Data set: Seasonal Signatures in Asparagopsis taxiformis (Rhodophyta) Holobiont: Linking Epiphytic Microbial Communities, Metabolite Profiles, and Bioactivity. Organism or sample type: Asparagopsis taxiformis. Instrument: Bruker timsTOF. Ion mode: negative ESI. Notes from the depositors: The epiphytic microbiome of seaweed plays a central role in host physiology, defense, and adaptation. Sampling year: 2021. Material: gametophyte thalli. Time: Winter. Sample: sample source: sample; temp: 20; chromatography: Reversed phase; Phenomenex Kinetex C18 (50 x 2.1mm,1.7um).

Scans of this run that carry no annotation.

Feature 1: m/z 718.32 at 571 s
284.30 (11), 312.29 (100), 313.30 (23), 328.29 (19), 718.50 (13)

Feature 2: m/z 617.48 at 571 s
126.90 (27), 282.25 (28), 288.54 (26), 363.18 (88), 364.17 (20), 364.19 (65), 365.18 (29), 531.38 (57), 532.38 (51), 601.45 (100), 602.45 (51), 617.49 (55)

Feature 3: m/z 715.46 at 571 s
126.90 (100), 255.23 (62), 312.30 (79)

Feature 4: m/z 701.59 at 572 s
281.25 (2), 312.29 (8), 313.29 (4), 496.28 (3), 641.53 (4), 641.57 (100), 642.58 (65), 642.65 (2), 643.57 (10)

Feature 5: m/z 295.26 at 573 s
238.91 (6), 295.21 (5), 295.27 (100)

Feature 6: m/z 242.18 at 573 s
112.99 (50), 225.15 (100), 242.17 (65)

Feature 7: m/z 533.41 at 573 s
126.91 (14), 192.07 (2), 210.08 (2), 457.36 (3), 473.39 (100), 474.39 (32), 475.39 (10), 533.35 (5)

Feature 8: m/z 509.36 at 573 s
433.26 (100), 507.39 (93)

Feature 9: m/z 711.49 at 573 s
381.37 (100)

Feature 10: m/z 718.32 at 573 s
284.30 (19), 312.29 (100), 313.30 (19)

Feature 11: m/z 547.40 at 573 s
126.91 (24), 213.18 (100), 227.20 (32), 281.24 (25), 319.20 (28), 473.40 (50), 547.40 (76)

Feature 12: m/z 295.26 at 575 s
222.15 (4), 295.26 (100)

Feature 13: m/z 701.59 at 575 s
126.91 (2), 216.99 (2), 264.99 (2), 281.25 (2), 312.29 (26), 313.30 (4), 314.30 (2), 476.28 (6), 477.26 (2), 477.29 (3), 496.29 (3), 516.29 (4), 540.28 (2), 641.53 (2), 641.58 (100), 642.58 (47), 643.57 (9), 644.81 (2), 701.53 (3)

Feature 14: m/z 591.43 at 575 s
126.90 (10), 129.06 (10), 241.22 (13), 257.21 (25), 349.21 (27), 533.35 (23), 578.79 (14), 591.43 (100)

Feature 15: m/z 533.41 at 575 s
126.91 (15), 219.09 (4), 391.52 (3), 457.35 (3), 473.35 (3), 473.39 (100), 473.42 (3), 474.39 (37), 475.39 (14), 533.36 (4)

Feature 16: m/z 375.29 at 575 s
281.25 (100)

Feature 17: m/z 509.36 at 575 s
255.23 (79), 363.19 (100), 364.19 (54), 433.27 (45), 509.26 (53)

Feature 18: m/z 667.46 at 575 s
126.91 (64), 179.06 (84), 365.19 (100), 620.47 (68)

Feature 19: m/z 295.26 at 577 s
237.10 (6), 295.20 (4), 295.26 (100)

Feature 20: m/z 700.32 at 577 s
264.99 (2), 285.00 (4), 305.00 (2), 312.29 (53), 313.30 (6), 314.30 (2), 407.26 (3), 436.26 (3), 456.27 (4), 457.28 (2), 463.20 (2), 476.27 (10), 496.28 (3), 496.29 (2), 497.28 (2), 516.28 (7), 517.29 (6), 518.28 (2), 531.18 (2), 540.27 (3), 641.57 (100), 642.58 (34), 700.52 (2)

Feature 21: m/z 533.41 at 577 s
126.91 (4), 219.09 (2), 473.38 (100), 474.39 (36), 474.84 (2), 475.39 (6), 533.35 (3)

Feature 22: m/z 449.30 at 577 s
363.18 (100), 364.19 (50), 365.18 (35), 433.26 (90), 434.26 (39)

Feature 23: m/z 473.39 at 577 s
473.29 (19), 473.39 (100)

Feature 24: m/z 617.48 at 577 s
227.09 (14), 363.19 (86), 531.37 (64), 532.38 (51), 533.37 (14), 601.45 (100), 602.45 (37), 603.44 (18), 617.49 (33)

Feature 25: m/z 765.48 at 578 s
765.38 (1), 765.42 (1), 765.48 (100)

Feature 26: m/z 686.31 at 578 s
312.29 (31), 313.29 (4), 476.28 (7), 496.28 (5), 516.28 (5), 641.57 (100), 642.58 (19)

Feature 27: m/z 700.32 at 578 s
227.13 (2), 274.99 (2), 305.00 (4), 312.29 (67), 313.30 (16), 405.04 (2), 456.27 (4), 457.27 (2), 476.28 (10), 477.28 (2), 478.28 (2), 496.28 (7), 497.29 (2), 516.29 (8), 559.56 (2), 641.57 (100), 642.57 (31), 643.58 (3), 647.32 (2)

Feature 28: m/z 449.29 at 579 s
363.16 (9), 363.19 (100), 364.19 (17), 365.18 (13), 433.26 (60), 434.27 (14)

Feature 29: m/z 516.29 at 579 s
473.39 (100)

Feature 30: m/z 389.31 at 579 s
329.29 (100)
